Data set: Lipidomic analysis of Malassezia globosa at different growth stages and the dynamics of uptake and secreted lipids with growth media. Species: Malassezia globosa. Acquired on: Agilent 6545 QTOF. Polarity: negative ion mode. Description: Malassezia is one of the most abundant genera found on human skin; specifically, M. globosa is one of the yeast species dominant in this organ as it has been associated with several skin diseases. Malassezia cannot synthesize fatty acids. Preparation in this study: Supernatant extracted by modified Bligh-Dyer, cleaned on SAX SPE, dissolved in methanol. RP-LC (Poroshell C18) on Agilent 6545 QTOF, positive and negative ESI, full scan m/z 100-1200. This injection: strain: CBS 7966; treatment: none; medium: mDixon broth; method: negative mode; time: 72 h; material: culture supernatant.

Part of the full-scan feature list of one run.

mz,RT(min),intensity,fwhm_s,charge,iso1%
130.000,15.10,5.4e3,130,-,-
204.018,15.11,4.9e3,51,-,-
103.002,15.12,3.0e3,9,-,-
158.012,15.13,1.2e4,529,-,-
130.017,15.13,6.9e3,269,-,-
205.014,15.13,5.9e3,331,-,-
187.004,15.16,3.0e3,7,-,-
233.009,15.17,2.6e3,18,-,-
131.014,15.18,9.2e3,418,-,-
157.015,15.18,3.9e3,32,-,-
147.009,15.18,2.7e3,13,-,-
159.009,15.21,1.5e4,527,-,-
130.996,15.28,1.0e4,304,-,-
186.007,15.71,2.8e3,4,-,-
1033.988,16.47,8.8e4,83,-,-
485.317,16.52,3.5e3,85,-,-
325.186,16.53,4.0e3,12,1,26
529.465,16.53,5.3e3,6,-,-
103.002,16.59,2.6e3,8,-,-
727.502,16.66,2.7e3,6,-,-
133.009,16.71,3.0e3,2,-,-
129.021,16.83,2.6e3,13,-,-
713.623,17.15,2.8e3,6,1,58
514.326,17.16,5.3e3,104,-,-
516.324,17.20,3.4e3,164,-,-
515.323,17.49,7.6e3,274,-,-
104.997,17.52,2.9e3,17,-,-
531.318,17.64,3.5e3,173,-,-
685.547,18.13,4.1e3,6,1,42
460.314,18.13,2.7e3,24,-,-
754.536,18.13,2.7e3,5,-,-
755.533,18.15,5.7e3,5,1,41
204.018,18.20,3.2e3,47,-,-
1011.873,18.28,2.7e3,7,-,-
143.901,18.36,2.8e3,15,-,-
461.311,18.44,4.2e3,59,-,-
239.060,18.47,2.6e3,6,1,18
165.041,18.49,3.4e3,5,-,-
1011.874,18.93,3.7e3,6,1,70
339.201,19.19,3.9e3,11,-,-
239.061,19.23,3.3e3,6,-,-
202.019,19.44,2.6e3,5,-,-
713.578,19.50,3.4e3,6,1,48
489.314,19.51,3.8e3,52,-,-
783.565,19.51,3.9e3,7,1,48
187.003,19.73,2.9e3,5,-,-
239.060,19.93,3.6e3,4,1,18
313.079,19.94,3.0e3,4,1,34
417.323,20.00,3.6e3,47,-,-
130.017,20.25,4.3e3,47,-,-
205.015,20.27,2.9e3,6,-,-
461.311,20.43,3.6e3,39,-,-
103.002,20.43,2.7e3,34,-,-
239.060,20.58,3.3e3,6,1,25
204.997,20.58,3.5e3,6,-,-
473.313,20.60,3.4e3,14,1,49
219.049,20.60,2.6e3,7,-,-
461.311,21.16,3.3e3,27,-,-
165.041,21.16,3.0e3,5,-,-
239.060,21.16,3.3e3,5,-,-
223.029,21.16,2.8e3,5,-,-
515.323,21.17,4.5e3,35,-,-
219.049,21.35,3.0e3,9,-,-
473.313,21.36,5.0e3,10,1,35
457.300,21.37,8.2e3,3,-,-
657.394,21.37,8.0e3,3,1,44
761.600,21.37,3.2e3,4,1,70
204.997,21.37,4.4e3,8,-,-
429.269,21.37,4.3e3,4,1,36
565.380,21.37,3.3e3,4,1,50
239.060,21.37,2.6e3,5,-,-
445.318,21.38,3.0e3,7,-,-
223.028,21.38,2.7e3,5,-,-
459.315,21.38,3.9e3,6,-,-
233.009,21.38,3.0e3,10,-,-
103.002,21.64,3.8e3,7,-,-
311.170,21.68,3.3e3,42,-,-
239.060,21.70,2.7e3,5,-,-
515.323,21.79,4.7e3,31,-,-
1528.355,21.80,2.6e3,5,1,129
514.326,21.94,3.0e3,29,-,-
187.004,22.04,2.8e3,10,-,-
204.997,22.06,5.9e3,7,-,-
291.052,22.06,3.6e3,5,-,-
105.017,22.06,2.6e3,8,-,-
657.395,22.06,2.0e4,5,1,52
761.600,22.06,5.9e3,6,1,61
456.303,22.06,5.2e3,5,-,-
565.380,22.06,5.0e3,6,-,-
313.079,22.06,2.9e3,4,-,-
429.269,22.07,1.0e4,5,1,27
417.323,22.07,5.1e3,8,-,-
290.055,22.07,3.2e3,4,-,-
218.052,22.07,3.0e3,7,-,-
233.009,22.07,2.7e3,8,-,-
457.300,22.08,1.8e4,5,1,29
223.029,22.08,4.0e3,6,-,-
459.315,22.08,5.6e3,7,-,-
219.049,22.08,4.6e3,7,-,-
428.272,22.08,3.0e3,5,-,-
501.362,22.08,2.9e3,5,1,34
165.041,22.08,2.8e3,6,-,-
445.318,22.09,3.8e3,9,-,-
659.401,22.09,2.6e3,5,-,-
297.048,22.09,2.5e3,5,1,29
204.000,22.09,3.1e3,7,-,-
239.060,22.18,2.9e3,6,-,-
1716.369,22.39,2.6e3,5,1,97
1603.374,22.40,4.0e3,5,1,82
489.314,22.41,4.1e3,31,-,-
485.317,22.48,3.5e3,30,-,-
514.326,22.48,3.0e3,27,-,-
487.311,22.60,4.4e4,33,-,-
204.997,22.69,7.1e3,10,-,-
239.060,22.69,6.5e3,6,-,-
165.041,22.69,5.9e3,5,-,-
313.079,22.69,4.6e3,6,1,24
761.600,22.69,8.7e3,6,-,-
659.401,22.69,2.6e3,7,1,30
457.300,22.70,1.8e4,6,1,34
291.052,22.70,5.0e3,6,-,-
218.053,22.70,4.2e3,7,-,-
204.001,22.70,4.1e3,10,-,-
501.363,22.70,3.7e3,7,-,-
187.004,22.70,3.1e3,12,-,-
297.048,22.70,2.8e3,5,-,-
657.395,22.70,2.2e4,7,-,-
429.268,22.70,1.0e4,7,1,26
145.049,22.70,2.8e3,7,-,-
219.049,22.71,6.7e3,8,1,17
223.029,22.71,5.3e3,7,-,-
290.055,22.71,4.2e3,6,-,-
460.316,22.71,3.5e3,9,-,-
115.002,22.71,2.6e3,4,-,-
762.602,22.71,5.5e3,7,1,53
428.272,22.71,3.0e3,7,-,-
105.017,22.71,2.9e3,6,-,-
233.009,22.71,2.7e3,15,-,-
658.398,22.72,1.0e4,7,-,-
417.323,22.72,5.6e3,11,1,39
456.304,22.72,5.1e3,5,-,-
565.381,22.73,5.5e3,8,1,46
487.363,22.74,2.5e3,6,1,31
445.318,22.75,4.1e3,11,1,48
459.315,22.75,6.0e3,9,-,-
1678.392,22.94,3.2e3,5,1,80
488.313,23.07,1.4e4,33,-,-
239.060,23.08,3.0e3,7,1,23
486.313,23.13,2.2e4,31,-,-
514.326,23.15,2.8e3,27,-,-
485.317,23.17,3.5e3,26,-,-
515.323,23.19,4.0e3,28,-,-
325.185,23.20,4.5e3,33,-,-
527.450,23.26,2.7e3,2,-,-
658.398,23.26,9.0e3,8,1,26
239.060,23.26,3.6e3,8,-,-
429.269,23.27,9.9e3,7,-,-
501.362,23.27,3.9e3,8,-,-
297.048,23.27,3.1e3,7,-,-
565.380,23.27,5.3e3,7,-,-
428.272,23.27,3.4e3,6,-,-
191.000,23.27,2.9e3,5,-,-
457.300,23.28,1.7e4,7,-,-
761.600,23.28,9.8e3,8,1,71
204.997,23.28,8.1e3,7,-,-
145.049,23.28,3.9e3,7,-,-
313.079,23.28,2.6e3,6,1,33
218.053,23.28,4.6e3,7,-,-
204.001,23.29,3.5e3,8,-,-
219.049,23.30,1.1e4,5,-,-
456.303,23.30,4.9e3,7,-,-
290.055,23.30,4.6e3,5,-,-
445.319,23.30,3.9e3,11,-,-
291.052,23.30,6.6e3,6,1,13
223.029,23.30,4.1e3,7,-,-
763.602,23.30,3.1e3,8,1,49
458.311,23.31,3.9e3,9,-,-
165.041,23.31,3.0e3,9,-,-
105.017,23.31,2.9e3,7,-,-
453.290,23.31,2.8e3,8,1,41
657.395,23.32,1.9e4,8,-,-
459.315,23.33,6.9e3,11,-,-
417.323,23.33,5.6e3,11,-,-
1750.412,23.43,3.5e3,5,1,135
1753.410,23.43,3.3e3,5,1,83
1752.412,23.46,3.8e3,5,-,-
1866.406,23.46,2.6e3,4,-,-
515.323,23.64,3.2e3,23,-,-
657.395,23.78,1.7e4,11,-,-
658.398,23.80,7.5e3,11,-,-
313.079,23.81,4.9e3,5,-,-
191.001,23.81,4.6e3,5,-,-
105.017,23.81,3.2e3,8,-,-
457.300,23.81,1.4e4,8,-,-
218.053,23.81,6.6e3,5,-,-
290.055,23.81,5.5e3,6,-,-
565.380,23.81,5.2e3,9,1,48
145.049,23.81,3.8e3,6,-,-
761.600,23.82,1.2e4,8,1,67
291.052,23.82,8.5e3,5,1,10
429.268,23.82,7.4e3,8,1,32
223.029,23.82,7.1e3,8,-,-
165.041,23.82,6.5e3,5,1,20
458.313,23.82,3.1e3,4,-,-
509.318,23.82,3.0e3,7,1,35
219.049,23.82,1.2e4,5,1,10
239.060,23.82,8.7e3,4,-,-
130.017,23.82,3.1e3,15,-,-
187.003,23.82,2.6e3,11,-,-
456.303,23.83,3.6e3,8,-,-
297.048,23.87,5.1e3,7,1,28
371.067,23.87,3.3e3,5,-,-
1824.432,23.87,1.3e4,4,1,139
1823.431,23.88,7.4e3,4,-,-
132.923,24.12,2.6e3,17,-,-
461.312,24.13,3.5e3,21,-,-
415.309,24.15,2.9e3,13,-,-
458.316,24.15,4.4e3,9,-,-
115.002,24.17,3.3e3,5,-,-
165.002,24.17,3.1e3,1,-,-
1898.451,24.18,2.5e4,3,1,151
144.052,24.18,2.8e3,7,-,-
1897.450,24.18,1.3e4,3,-,-
297.048,24.18,9.1e3,6,1,25
145.049,24.18,4.8e3,6,-,-
371.067,24.18,4.5e3,5,-,-
304.052,24.18,3.4e3,4,-,-
456.303,24.18,2.9e3,14,-,-
219.049,24.19,1.6e4,6,-,-
218.053,24.19,8.1e3,5,-,-
1825.430,24.19,2.6e3,25,-,-
291.052,24.19,1.3e4,5,1,11
305.048,24.19,3.8e3,4,1,17
318.104,24.19,2.8e3,3,-,-
762.602,24.20,6.2e3,14,-,-
290.055,24.20,8.5e3,6,-,-
191.001,24.20,5.2e3,6,-,-
429.269,24.21,5.9e3,25,-,-
529.465,24.21,3.2e3,5,-,-
458.309,24.22,3.4e3,3,-,-
457.300,24.23,9.7e3,25,-,-
659.401,24.24,2.6e3,13,1,23
658.398,24.27,8.6e3,26,-,-
416.324,24.28,2.7e3,21,-,-
461.312,24.28,4.1e3,13,1,32
417.323,24.30,5.8e3,28,-,-
458.316,24.30,5.0e3,11,-,-
459.315,24.31,8.2e3,11,-,-
485.317,24.32,3.1e3,8,-,-
473.313,24.32,8.1e3,40,-,-
445.318,24.32,4.1e3,40,-,-
489.315,24.33,3.4e3,11,-,-
657.395,24.33,1.8e4,27,-,-
413.309,24.33,2.6e3,11,-,-
460.317,24.34,3.8e3,12,-,-
515.322,24.34,2.8e3,10,-,-
501.362,24.35,3.9e3,12,-,-
415.316,24.37,2.8e3,8,-,-
1971.469,24.37,9.5e3,4,1,184
134.895,24.37,2.5e3,23,-,-
319.101,24.41,2.7e3,4,-,-
217.053,24.41,2.6e3,4,-,-
218.053,24.42,1.0e4,5,-,-
529.465,24.42,3.1e3,6,-,-
318.104,24.43,3.9e3,4,-,-
1175.779,24.43,3.2e3,8,1,84
305.048,24.44,4.6e3,8,1,16
458.305,24.44,2.8e3,3,-,-
761.600,24.46,1.1e4,42,-,-
565.380,24.46,7.2e3,43,1,49
763.602,24.46,3.6e3,38,-,-
313.080,24.47,8.1e3,5,-,-
115.002,24.49,3.0e3,9,-,-
115.921,24.50,4.0e3,7,-,-
458.315,24.51,4.1e3,7,-,-
460.317,24.53,3.3e3,8,-,-
487.311,24.53,2.3e4,7,-,-
293.179,24.54,5.0e3,42,-,-
452.296,24.55,3.8e3,36,-,-
103.002,24.55,2.9e3,13,-,-
191.001,24.56,6.2e3,5,-,-
219.049,24.57,1.7e4,34,-,-
291.051,24.57,1.5e4,5,1,10
145.049,24.57,6.7e3,5,-,-
290.055,24.58,1.1e4,5,-,-
305.048,24.58,4.8e3,5,-,-
289.059,24.58,3.2e3,3,-,-
264.055,24.58,2.8e3,3,-,-
304.051,24.58,4.3e3,6,-,-
277.055,24.58,3.5e3,4,1,19
319.100,24.58,3.1e3,5,-,-
144.052,24.59,3.8e3,4,-,-
318.104,24.59,3.0e3,5,-,-
297.048,24.60,1.0e4,12,1,27
371.067,24.60,5.8e3,15,-,-
729.618,24.60,4.3e3,54,-,-
165.041,24.61,1.0e4,26,-,-
223.029,24.61,1.5e4,26,1,17
149.009,24.61,2.7e3,11,-,-
486.313,24.64,7.0e3,5,-,-
459.315,24.64,4.7e3,6,-,-
488.313,24.64,4.6e3,5,-,-
746.616,24.64,3.8e3,49,-,-
460.316,24.65,2.8e3,4,-,-
451.294,24.66,9.7e3,44,-,-
239.060,24.66,1.3e4,21,1,22
130.000,24.68,7.0e3,111,-,-
745.612,24.68,6.3e3,77,-,-
204.997,24.70,9.0e3,65,1,9
105.017,24.70,3.9e3,6,-,-
265.052,24.70,3.1e3,6,-,-
509.318,24.73,2.6e3,9,-,-
139.007,24.73,2.5e3,11,-,-
486.314,24.74,4.8e3,3,-,-
487.310,24.75,9.9e3,4,-,-
131.014,24.77,5.6e3,33,-,-
130.017,24.77,3.3e3,22,-,-
158.012,24.80,3.8e3,51,-,-
453.290,24.83,4.8e3,31,-,-
459.315,24.83,3.4e3,2,-,-
104.997,24.86,3.1e3,34,-,-
204.000,24.88,4.3e3,61,-,-
130.996,24.97,1.4e4,136,-,-
277.055,24.99,4.2e3,7,-,-
276.058,25.04,2.8e3,6,-,-
104.021,25.04,2.6e3,6,-,-
204.056,25.14,3.6e3,64,-,-
133.011,25.25,2.7e3,5,-,-
205.053,25.34,1.3e4,86,-,-
1035.992,25.46,5.3e3,143,-,-
1033.988,25.49,1.3e5,113,1,21
112.986,25.61,1.3e4,135,-,-
248.961,26.57,3.4e3,28,-,-
445.318,26.79,3.4e3,15,-,-
459.315,26.80,4.8e3,7,-,-
458.318,26.84,2.8e3,5,-,-
339.201,26.84,3.0e3,18,-,-
325.185,26.86,3.6e3,19,1,23
293.179,26.90,3.1e3,3,-,-
487.359,26.90,2.9e3,5,-,-
417.323,26.94,3.7e3,24,-,-
132.923,26.95,6.2e3,21,-,-
755.625,26.95,3.6e3,11,-,-
489.315,26.96,6.2e3,20,-,-
486.313,26.97,3.5e4,19,-,-
487.310,26.98,7.4e4,18,-,-
488.313,27.01,2.2e4,19,-,-
485.317,27.02,5.4e3,18,-,-
115.920,27.07,7.6e3,21,-,-
460.314,27.08,6.4e3,17,-,-
531.318,27.09,3.0e3,23,-,-
103.002,27.10,3.0e3,9,-,-
462.314,27.11,4.4e3,14,-,-
143.901,27.12,2.7e3,24,-,-
515.323,27.13,8.1e3,19,-,-
530.320,27.13,2.8e3,11,-,-
461.311,27.15,1.2e4,17,-,-
514.326,27.15,4.9e3,19,-,-
516.324,27.15,3.5e3,16,-,-
104.001,27.20,3.8e3,17,-,-
104.997,27.22,7.0e3,23,-,-
131.014,27.25,5.9e3,37,-,-
159.009,27.27,8.7e3,39,-,-
175.003,27.29,2.8e3,15,-,-
130.017,27.35,4.3e3,35,-,-
205.014,27.38,4.2e3,30,-,-
149.004,27.38,3.4e3,23,-,-
158.012,27.43,6.6e3,33,-,-
161.004,27.43,2.8e3,18,-,-
204.017,27.44,3.4e3,21,-,-
202.019,27.44,2.6e3,21,-,-
133.009,27.45,5.7e3,48,-,-
132.013,27.46,5.0e3,61,-,-
203.017,27.48,3.2e3,22,-,-
177.017,27.49,2.8e3,23,-,-
982.990,27.55,2.7e3,127,-,-
123.902,27.97,5.4e3,83,-,-
125.900,27.98,4.2e3,88,-,-
223.798,28.07,2.9e3,28,-,-
968.005,28.16,4.3e3,107,-,-
134.009,28.31,3.6e3,48,-,-
135.005,28.37,4.4e3,61,-,-
153.016,28.53,2.5e3,27,-,-
172.830,28.91,2.8e3,6,-,-
1033.988,29.21,8.4e4,107,-,-
966.001,29.33,1.0e5,107,-,-
134.008,29.59,2.7e3,4,-,-
967.003,30.70,2.0e4,97,-,-
1033.988,30.97,8.1e4,97,-,-
